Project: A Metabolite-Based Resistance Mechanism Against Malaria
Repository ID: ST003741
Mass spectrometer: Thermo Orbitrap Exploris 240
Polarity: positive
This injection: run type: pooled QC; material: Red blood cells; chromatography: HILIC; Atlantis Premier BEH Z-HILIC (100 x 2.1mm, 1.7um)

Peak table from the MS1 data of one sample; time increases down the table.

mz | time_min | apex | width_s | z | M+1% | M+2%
794.208 | 14.44 | 6.4e4 | 12 | - | - | -
848.051 | 14.44 | 6.0e4 | 11 | - | - | -
194.117 | 14.45 | 3.4e5 | 18 | - | - | -
799.052 | 14.45 | 2.0e5 | 8 | - | - | -
838.054 | 14.45 | 1.3e5 | 5 | - | - | -
796.000 | 14.45 | 1.1e5 | 10 | - | - | -
896.643 | 14.45 | 1.1e5 | 18 | - | - | -
840.722 | 14.45 | 1.1e5 | 7 | - | - | -
794.629 | 14.45 | 7.6e4 | 15 | - | - | -
895.939 | 14.45 | 6.9e4 | 7 | - | - | -
891.352 | 14.45 | 6.9e4 | 12 | - | - | -
857.869 | 14.45 | 6.5e4 | 28 | - | - | -
124.039 | 14.45 | 6.2e4 | 45 | - | - | -
892.233 | 14.47 | 1.0e5 | 22 | - | - | -
805.793 | 14.47 | 8.7e4 | 6 | - | - | -
755.199 | 14.47 | 7.2e4 | 8 | - | - | -
796.421 | 14.48 | 1.5e5 | 6 | - | - | -
842.054 | 14.48 | 1.3e5 | 14 | - | - | -
892.761 | 14.48 | 1.1e5 | 14 | - | - | -
842.945 | 14.48 | 1.1e5 | 6 | - | - | -
844.886 | 14.48 | 9.8e4 | 18 | - | - | -
794.001 | 14.48 | 9.0e4 | 6 | - | - | -
802.470 | 14.48 | 8.3e4 | 6 | - | - | -
755.048 | 14.48 | 6.9e4 | 6 | - | - | -
844.328 | 14.50 | 1.3e5 | 17 | - | - | -
798.105 | 14.50 | 1.2e5 | 10 | - | - | -
887.408 | 14.50 | 1.0e5 | 18 | - | - | -
844.720 | 14.50 | 7.5e4 | 14 | 2 | 66 | -
839.110 | 14.50 | 7.3e4 | 9 | 3 | 121 | -
888.822 | 14.50 | 7.0e4 | 17 | - | - | -
805.527 | 14.50 | 6.7e4 | 6 | - | - | -
309.165 | 14.51 | 5.6e5 | 9 | 1 | 15 | -
798.054 | 14.51 | 1.6e5 | 5 | - | - | -
846.774 | 14.51 | 1.4e5 | 4 | - | - | -
798.999 | 14.51 | 1.3e5 | 17 | - | - | -
800.102 | 14.51 | 9.8e4 | 6 | - | - | -
894.289 | 14.51 | 9.5e4 | 12 | - | - | -
798.631 | 14.51 | 9.2e4 | 6 | - | - | -
887.526 | 14.51 | 9.1e4 | 8 | - | - | -
797.841 | 14.51 | 8.6e4 | 14 | - | - | -
846.496 | 14.51 | 7.5e4 | 10 | - | - | -
850.501 | 14.51 | 7.3e4 | 7 | - | - | -
896.821 | 14.51 | 6.8e4 | 13 | - | - | -
723.143 | 14.51 | 6.6e4 | 6 | - | - | -
796.683 | 14.51 | 6.6e4 | 27 | - | - | -
843.945 | 14.53 | 1.7e5 | 11 | 1 | 42 | -
893.412 | 14.53 | 1.7e5 | 12 | - | - | -
893.529 | 14.53 | 1.3e5 | 6 | - | - | -
842.443 | 14.53 | 1.3e5 | 23 | 3 | 111 | -
890.056 | 14.53 | 1.2e5 | 5 | - | - | -
793.945 | 14.53 | 1.1e5 | 7 | - | - | -
845.720 | 14.53 | 9.9e4 | 7 | - | - | -
838.441 | 14.53 | 8.5e4 | 44 | - | - | -
896.292 | 14.53 | 7.9e4 | 6 | - | - | -
842.167 | 14.53 | 6.4e4 | 5 | - | - | -
331.147 | 14.53 | 6.0e4 | 6 | - | - | -
721.240 | 14.54 | 2.1e5 | 8 | - | - | -
796.210 | 14.54 | 1.9e5 | 7 | - | - | -
759.200 | 14.54 | 1.7e5 | 6 | - | - | -
800.050 | 14.54 | 1.4e5 | 10 | - | - | -
756.449 | 14.54 | 8.6e4 | 23 | - | - | -
760.148 | 14.54 | 8.4e4 | 9 | - | - | -
795.315 | 14.54 | 7.7e4 | 9 | - | - | -
757.602 | 14.56 | 1.7e5 | 6 | - | - | -
842.222 | 14.56 | 1.7e5 | 6 | 2 | 80 | -
799.633 | 14.56 | 1.3e5 | 39 | - | - | -
888.115 | 14.56 | 1.3e5 | 7 | - | - | -
802.368 | 14.56 | 9.4e4 | 5 | - | - | -
838.610 | 14.56 | 9.0e4 | 30 | - | - | -
760.298 | 14.56 | 8.8e4 | 11 | - | - | -
841.779 | 14.57 | 2.8e5 | 4 | - | - | -
888.350 | 14.57 | 9.4e4 | 17 | - | - | -
805.583 | 14.57 | 8.6e4 | 6 | - | - | -
794.840 | 14.59 | 1.3e5 | 15 | - | - | -
779.335 | 14.59 | 9.6e4 | 15 | - | - | -
891.410 | 14.59 | 7.9e4 | 28 | - | - | -
793.366 | 14.59 | 7.8e4 | 6 | - | - | -
759.351 | 14.61 | 3.8e5 | 7 | - | - | -
799.580 | 14.61 | 2.5e5 | 13 | - | - | -
891.705 | 14.61 | 1.3e5 | 34 | 1 | 49 | -
896.584 | 14.61 | 1.2e5 | 32 | - | - | -
890.293 | 14.61 | 9.1e4 | 26 | - | - | -
839.498 | 14.61 | 9.0e4 | 28 | - | - | -
896.877 | 14.61 | 5.9e4 | 7 | - | - | -
194.117 | 14.62 | 3.1e5 | 4 | - | - | -
800.313 | 14.62 | 1.2e5 | 19 | - | - | -
799.945 | 14.62 | 1.0e5 | 6 | - | - | -
797.579 | 14.62 | 9.6e4 | 6 | - | - | -
167.012 | 14.64 | 4.0e5 | 296 | - | - | -
757.051 | 14.64 | 2.1e5 | 4 | - | - | -
721.478 | 14.64 | 1.4e5 | 10 | - | - | -
891.527 | 14.64 | 8.8e4 | 7 | - | - | -
840.889 | 14.65 | 1.2e5 | 12 | - | - | -
844.832 | 14.65 | 9.8e4 | 10 | - | - | -
234.181 | 14.65 | 8.9e4 | 6 | - | - | -
896.702 | 14.65 | 8.9e4 | 12 | - | - | -
888.880 | 14.65 | 6.4e4 | 12 | - | - | -
885.580 | 14.67 | 1.4e5 | 8 | - | - | -
887.997 | 14.67 | 1.1e5 | 9 | - | - | -
798.946 | 14.67 | 1.0e5 | 20 | - | - | -
894.526 | 14.67 | 7.7e4 | 10 | - | - | -
892.820 | 14.67 | 6.8e4 | 11 | - | - | -
194.117 | 14.68 | 3.1e5 | 9 | - | - | -
891.999 | 14.68 | 1.8e5 | 9 | - | - | -
894.232 | 14.68 | 1.5e5 | 10 | - | - | -
840.721 | 14.68 | 1.4e5 | 10 | - | - | -
839.333 | 14.68 | 1.3e5 | 6 | - | - | -
723.335 | 14.68 | 1.1e5 | 15 | - | - | -
838.665 | 14.68 | 9.8e4 | 24 | 2 | 64 | -
894.290 | 14.68 | 9.5e4 | 19 | - | - | -
759.099 | 14.68 | 9.2e4 | 15 | - | - | -
800.420 | 14.68 | 9.1e4 | 8 | - | - | -
837.943 | 14.68 | 8.7e4 | 20 | - | - | -
840.777 | 14.68 | 7.8e4 | 17 | - | - | -
800.209 | 14.70 | 1.7e5 | 6 | - | - | -
893.057 | 14.70 | 1.6e5 | 12 | - | - | -
885.522 | 14.70 | 9.6e4 | 6 | - | - | -
798.315 | 14.71 | 1.5e5 | 4 | - | - | -
805.688 | 14.71 | 1.5e5 | 6 | - | - | -
798.211 | 14.71 | 1.1e5 | 17 | - | - | -
843.054 | 14.71 | 9.7e4 | 8 | - | - | -
799.841 | 14.71 | 8.1e4 | 22 | - | - | -
795.419 | 14.71 | 8.0e4 | 14 | - | - | -
794.578 | 14.71 | 7.1e4 | 24 | - | - | -
896.407 | 14.73 | 1.3e5 | 18 | - | - | -
846.609 | 14.73 | 9.2e4 | 16 | - | - | -
887.938 | 14.73 | 8.4e4 | 7 | - | - | -
757.702 | 14.73 | 7.6e4 | 9 | - | - | -
837.829 | 14.73 | 7.5e4 | 7 | - | - | -
892.352 | 14.74 | 1.3e5 | 23 | - | - | -
796.473 | 14.74 | 1.3e5 | 19 | - | - | -
889.527 | 14.74 | 1.1e5 | 17 | - | - | -
847.052 | 14.74 | 9.9e4 | 40 | - | - | -
840.833 | 14.74 | 9.3e4 | 12 | - | - | -
796.001 | 14.74 | 9.3e4 | 6 | - | - | -
839.775 | 14.74 | 7.3e4 | 15 | - | - | -
798.841 | 14.74 | 7.2e4 | 13 | - | - | -
190.126 | 14.74 | 7.1e4 | 332 | - | - | -
887.171 | 14.74 | 7.1e4 | 11 | - | - | -
840.332 | 14.76 | 2.9e5 | 15 | - | - | -
802.261 | 14.76 | 9.8e4 | 15 | - | - | -
760.000 | 14.76 | 7.3e4 | 8 | - | - | -
888.115 | 14.76 | 7.2e4 | 7 | - | - | -
891.644 | 14.77 | 1.4e5 | 7 | - | - | -
431.102 | 14.79 | 3.8e5 | 6 | - | - | -
837.331 | 14.79 | 8.8e4 | 29 | - | - | -
427.094 | 14.81 | 5.0e5 | 6 | 1 | 16 | -
846.718 | 14.81 | 1.9e5 | 13 | - | - | -
896.466 | 14.81 | 1.7e5 | 17 | - | - | -
798.368 | 14.81 | 1.5e5 | 6 | - | - | -
839.832 | 14.81 | 1.1e5 | 26 | - | - | -
848.161 | 14.81 | 9.4e4 | 6 | 3 | 81 | -
800.366 | 14.81 | 9.4e4 | 15 | - | - | -
890.116 | 14.81 | 8.8e4 | 19 | - | - | -
449.076 | 14.81 | 8.4e4 | 5 | - | - | -
885.408 | 14.81 | 6.2e4 | 7 | - | - | -
840.554 | 14.82 | 2.4e5 | 16 | - | - | -
842.278 | 14.82 | 2.1e5 | 19 | - | - | -
847.108 | 14.82 | 1.0e5 | 6 | - | - | -
839.553 | 14.82 | 1.0e5 | 9 | - | - | -
801.208 | 14.82 | 9.8e4 | 11 | - | - | -
844.887 | 14.82 | 8.8e4 | 9 | - | - | -
894.467 | 14.82 | 8.7e4 | 11 | - | - | -
887.467 | 14.82 | 6.5e4 | 12 | - | - | -
800.419 | 14.84 | 8.0e4 | 8 | - | - | -
794.735 | 14.85 | 1.7e5 | 6 | - | - | -
839.108 | 14.85 | 1.5e5 | 16 | - | - | -
837.997 | 14.85 | 1.2e5 | 15 | - | - | -
802.103 | 14.85 | 1.0e5 | 14 | - | - | -
756.950 | 14.85 | 1.0e5 | 17 | - | - | -
857.869 | 14.85 | 9.4e4 | 4 | - | - | -
797.895 | 14.85 | 8.8e4 | 33 | - | - | -
837.387 | 14.85 | 7.4e4 | 10 | 2 | 157 | -
802.312 | 14.85 | 7.2e4 | 7 | - | - | -
893.294 | 14.87 | 3.2e5 | 4 | - | - | -
802.420 | 14.87 | 1.4e5 | 9 | - | - | -
892.879 | 14.87 | 1.3e5 | 17 | - | - | -
846.663 | 14.87 | 1.3e5 | 16 | - | - | -
799.945 | 14.87 | 1.2e5 | 11 | - | - | -
801.365 | 14.87 | 1.1e5 | 5 | - | - | -
794.157 | 14.87 | 1.0e5 | 10 | - | - | -
756.400 | 14.87 | 1.0e5 | 9 | - | - | -
839.666 | 14.87 | 9.8e4 | 7 | - | - | -
793.998 | 14.87 | 9.5e4 | 4 | - | - | -
798.736 | 14.87 | 8.6e4 | 7 | - | - | -
893.529 | 14.87 | 7.9e4 | 6 | - | - | -
805.475 | 14.87 | 6.9e4 | 16 | - | - | -
794.206 | 14.87 | 6.2e4 | 6 | - | - | -
758.301 | 14.87 | 6.2e4 | 11 | - | - | -
194.117 | 14.88 | 2.8e5 | 9 | - | - | -
838.887 | 14.88 | 2.1e5 | 13 | - | - | -
723.240 | 14.88 | 1.1e5 | 13 | - | - | -
888.879 | 14.88 | 9.0e4 | 8 | - | - | -
842.832 | 14.88 | 8.7e4 | 16 | - | - | -
893.644 | 14.88 | 8.5e4 | 15 | - | - | -
850.224 | 14.88 | 7.6e4 | 13 | - | - | -
849.163 | 14.88 | 7.3e4 | 17 | - | - | -
887.115 | 14.88 | 7.3e4 | 12 | - | - | -
845.551 | 14.88 | 6.4e4 | 6 | 2 | 108 | -
798.473 | 14.90 | 1.9e5 | 6 | - | - | -
